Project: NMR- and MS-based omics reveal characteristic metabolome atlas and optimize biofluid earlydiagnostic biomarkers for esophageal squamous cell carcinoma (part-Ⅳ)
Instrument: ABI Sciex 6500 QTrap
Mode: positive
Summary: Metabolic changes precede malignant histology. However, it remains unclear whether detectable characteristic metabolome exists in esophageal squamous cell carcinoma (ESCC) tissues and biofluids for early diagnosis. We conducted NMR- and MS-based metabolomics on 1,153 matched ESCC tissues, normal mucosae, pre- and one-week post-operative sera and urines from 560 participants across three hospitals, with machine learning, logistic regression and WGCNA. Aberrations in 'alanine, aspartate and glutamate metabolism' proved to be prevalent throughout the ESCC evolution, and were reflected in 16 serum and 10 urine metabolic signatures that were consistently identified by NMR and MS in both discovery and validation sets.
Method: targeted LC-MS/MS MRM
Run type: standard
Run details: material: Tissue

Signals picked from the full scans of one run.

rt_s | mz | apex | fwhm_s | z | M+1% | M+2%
3 | 109.300 | 2.0e3 | 2 | - | - | -
11 | 147.045 | 6.0e5 | 14 | - | - | -
47 | 163.124 | 5.9e5 | 4 | - | - | -
59 | 301.180 | 6.2e4 | 10 | - | - | -
60 | 188.130 | 5.7e3 | 7 | - | - | -
62 | 331.227 | 3.2e5 | 6 | - | - | -
63 | 109.300 | 2.2e5 | 6 | - | - | -
94 | 188.130 | 1.2e4 | 6 | - | - | -
106 | 163.124 | 9.8e5 | 7 | - | - | -
111 | 188.130 | 4.0e5 | 7 | - | - | -
133 | 163.124 | 5.7e5 | 6 | - | - | -
148 | 134.060 | 5.4e3 | 4 | - | - | -
158 | 188.130 | 9.3e3 | 6 | - | - | -
166 | 150.078 | 6.5e5 | 14 | - | - | -
183 | 153.024 | 5.1e5 | 3 | - | - | -
192 | 282.300 | 1.2e3 | 8 | - | - | -
198 | 282.300 | 1.0e3 | 4 | - | - | -
205 | 123.070 | 1.3e4 | 6 | - | - | -
213 | 134.060 | 2.6e5 | 9 | - | - | -
218 | 123.070 | 1.1e4 | 4 | - | - | -
222 | 282.300 | 3.0e3 | 10 | - | - | -
225 | 119.040 | 4.0e3 | 3 | - | - | -
230 | 123.070 | 5.0e5 | 9 | - | - | -
233 | 153.024 | 5.6e5 | 7 | - | - | -
238 | 119.040 | 1.0e4 | 7 | - | - | -
254 | 119.040 | 1.0e4 | 7 | - | - | -
275 | 123.070 | 3.7e3 | 8 | - | - | -
287 | 119.040 | 4.2e5 | 5 | - | - | -
329 | 119.040 | 4.7e3 | 4 | - | - | -
544 | 104.071 | 3.5e5 | 6 | - | - | -
601 | 104.071 | 1.3e5 | 9 | - | - | -
647 | 104.071 | 1.3e5 | 9 | - | - | -
